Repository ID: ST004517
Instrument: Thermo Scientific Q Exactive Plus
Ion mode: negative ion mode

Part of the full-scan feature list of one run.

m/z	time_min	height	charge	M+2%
286.0683	1.27	1.7e5	-	-
248.0776	1.27	1.6e5	-	-
343.1255	1.27	1.6e5	-	-
193.0355	1.27	1.6e5	-	-
187.0361	1.27	1.6e5	-	-
273.1094	1.27	1.6e5	-	-
308.0990	1.27	1.5e5	-	-
319.0783	1.27	1.5e5	-	-
235.0460	1.27	1.5e5	-	-
619.1715	1.27	1.5e5	-	-
280.1039	1.27	1.5e5	-	-
232.0827	1.27	1.5e5	-	-
134.0473	1.27	1.5e5	-	-
231.0510	1.27	1.4e5	-	-
341.1089	1.27	1.4e5	-	-
194.0129	1.27	1.4e5	-	-
142.0621	1.27	1.3e5	-	-
218.0307	1.27	1.3e5	-	-
312.0948	1.27	1.3e5	-	-
171.0776	1.27	1.3e5	-	-
299.0995	1.27	1.3e5	-	-
357.1050	1.27	1.3e5	-	-
307.1036	1.27	1.3e5	-	-
201.0405	1.27	1.3e5	-	-
329.1101	1.27	1.2e5	-	-
262.0389	1.27	1.2e5	-	-
332.1465	1.27	1.2e5	-	-
278.0339	1.27	1.2e5	-	-
311.0988	1.27	1.2e5	-	-
250.0389	1.27	1.2e5	-	-
359.1563	1.27	1.1e5	-	-
317.0989	1.27	1.1e5	-	-
171.0299	1.27	1.1e5	-	-
214.0834	1.27	1.1e5	-	-
206.9968	1.27	1.1e5	-	-
346.1253	1.27	1.1e5	-	-
110.0246	1.27	1.1e5	-	-
401.1304	1.27	1.1e5	-	-
485.1515	1.27	1.1e5	-	-
214.0356	1.27	1.1e5	-	-
211.0726	1.27	1.1e5	-	-
316.1148	1.27	1.1e5	-	-
295.1034	1.27	1.1e5	-	-
313.1406	1.27	1.1e5	-	-
198.0772	1.27	1.1e5	-	-
519.1562	1.27	1.0e5	-	-
321.0830	1.27	1.0e5	-	-
235.0824	1.27	1.0e5	-	-
418.1461	1.27	1.0e5	-	-
310.1146	1.27	1.0e5	-	-
98.0246	1.27	1.0e5	-	-
203.0682	1.27	1.0e5	-	-
314.0995	1.27	9.9e4	-	-
325.1140	1.27	9.9e4	-	-
244.0461	1.27	9.6e4	-	-
300.1200	1.27	9.4e4	-	-
220.0827	1.27	9.2e4	-	-
287.0886	1.27	8.9e4	-	-
201.0519	1.27	8.6e4	-	-
390.1150	1.27	8.6e4	-	-
124.0403	1.27	8.3e4	-	-
213.0519	1.27	8.0e4	-	-
265.0929	1.27	8.0e4	-	-
265.0566	1.28	6.0e5	-	-
221.0668	1.28	2.7e5	-	-
419.1304	1.28	2.4e5	-	-
217.0354	1.28	1.9e5	-	-
182.0460	1.28	1.2e5	-	-
152.0352	1.28	9.7e4	-	-
330.1306	1.28	9.0e4	-	-
265.0673	1.28	7.6e4	-	-
230.0669	1.30	2.7e5	-	-
180.0303	1.30	2.0e5	-	-
170.0460	1.31	3.2e5	-	-
222.0442	1.31	2.6e5	-	-
213.1246	1.31	1.8e5	-	-
165.0418	1.31	1.4e5	-	-
391.1360	1.31	1.3e5	-	-
195.0334	1.31	1.1e5	-	-
173.0818	1.31	1.1e5	-	-
245.0778	1.32	6.6e5	1	5
144.0666	1.32	4.2e5	-	-
222.9918	1.32	2.8e5	-	-
385.1352	1.32	2.3e5	-	-
102.0560	1.32	1.4e5	-	-
171.0412	1.32	1.3e5	-	-
276.0725	1.32	9.8e4	-	-
216.0513	1.34	7.9e5	1	-
320.0622	1.34	4.4e5	-	-
179.0212	1.34	3.5e5	-	-
100.0404	1.34	2.1e5	-	-
231.0986	1.34	1.9e5	-	-
257.0779	1.34	1.6e5	-	-
286.1043	1.34	1.5e5	-	-
225.0881	1.34	1.0e5	-	-
305.0987	1.34	8.8e4	-	-
286.1772	1.34	8.3e4	-	-
264.0280	1.34	8.2e4	-	-
230.0305	1.34	8.2e4	-	-
399.0960	1.35	3.1e5	-	-
266.0894	1.35	2.5e5	-	-
596.1335	1.35	2.5e5	-	-
306.0578	1.35	2.4e5	-	-
217.0465	1.35	2.3e5	-	-
333.0758	1.35	1.8e5	1	-
248.0541	1.35	1.8e5	-	-
325.9969	1.35	1.4e5	-	-
327.1307	1.35	1.3e5	-	-
331.1149	1.35	1.3e5	-	-
119.0501	1.35	1.1e5	-	-
368.0839	1.35	1.1e5	-	-
214.0220	1.35	1.1e5	-	-
199.0723	1.35	1.0e5	-	-
272.0888	1.35	9.5e4	-	-
324.9891	1.35	8.5e4	-	-
348.1045	1.35	8.2e4	-	-
461.0650	1.35	8.0e4	-	-
255.1349	1.35	7.7e4	-	-
274.1044	1.36	8.0e5	1	-
383.1222	1.36	5.0e5	1	-
203.1038	1.36	4.8e5	-	-
303.0833	1.36	4.1e5	-	-
226.0721	1.36	3.0e5	-	-
163.0400	1.36	2.3e5	-	-
231.1349	1.36	2.1e5	-	-
250.0581	1.36	2.1e5	-	-
256.0575	1.36	1.3e5	-	-
181.0635	1.36	1.2e5	-	-
334.0046	1.36	1.2e5	-	-
389.1200	1.36	1.0e5	-	-
358.1252	1.36	1.0e5	-	-
250.0755	1.36	7.7e4	-	-
506.0625	1.36	7.7e4	-	-
244.0826	1.36	7.6e4	-	-
174.0772	1.38	5.0e5	1	-
223.0282	1.38	2.2e5	-	-
270.1095	1.38	1.2e5	-	-
258.0619	1.38	1.0e5	-	-
238.0721	1.39	2.5e5	-	-
219.0775	1.41	2.3e5	1	-
230.1147	1.41	9.3e4	-	-
115.0036	1.42	7.4e5	1	-
299.0884	1.42	2.0e5	1	-
149.0277	1.42	1.2e5	-	-
187.1088	1.44	2.8e5	1	-
244.1302	1.44	1.1e5	-	-
260.0234	1.44	4.0e5	1	-
179.0020	1.44	2.8e5	1	-
241.0831	1.44	1.2e5	-	-
821.2805	1.44	9.5e4	-	-
203.9971	1.44	7.9e4	-	-
440.1408	1.46	2.0e5	1	-
282.0843	1.47	6.9e5	1	-
204.0877	1.47	4.9e5	1	-
85.0294	1.47	2.3e5	-	-
355.0993	1.47	1.9e5	1	-
400.1108	1.47	1.7e5	1	-
232.0826	1.47	1.7e5	1	-
410.1302	1.47	1.5e5	-	-
381.1334	1.47	1.1e5	1	-
288.9653	1.47	1.0e5	-	-
347.0308	1.47	7.9e4	-	-
99.0087	1.48	6.3e5	1	-
142.0509	1.48	5.9e5	1	-
117.0149	1.48	2.7e5	-	-
302.0332	1.48	2.4e5	1	11
257.0280	1.48	2.3e5	1	-
432.1200	1.48	1.9e5	1	-
310.0412	1.48	1.9e5	1	-
375.1044	1.48	1.4e5	-	-
117.0248	1.48	1.2e5	-	-
358.1619	1.48	1.1e5	-	-
216.9442	1.48	1.1e5	-	-
287.9574	1.48	1.1e5	-	-
385.0999	1.48	7.8e4	-	-
345.0938	1.50	6.0e5	1	-
246.0618	1.50	5.1e5	1	-
189.0881	1.50	2.8e5	1	-
228.0514	1.50	1.1e5	-	-
290.0630	1.50	8.9e5	1	-
267.0735	1.50	6.0e5	1	-
317.0989	1.50	2.8e5	1	-
263.0441	1.50	1.3e5	-	-
222.0406	1.50	8.7e4	-	-
217.1194	1.51	7.6e5	1	-
200.0565	1.51	2.7e5	-	-
332.1463	1.51	2.2e5	1	-
157.0506	1.51	1.5e5	-	-
185.0095	1.52	1.2e5	-	-
313.1630	1.55	1.3e5	-	-
213.0881	1.56	1.8e5	1	-
188.0928	1.56	1.5e5	-	-
294.0942	1.56	8.1e4	-	-
128.9329	1.57	6.7e5	-	-
82.9461	1.57	2.1e5	-	-
84.9431	1.57	1.6e5	-	-
130.9299	1.57	1.0e5	-	-
292.1402	1.57	9.4e4	-	-
144.0302	1.58	1.8e5	-	-
346.0465	1.58	9.7e4	-	-
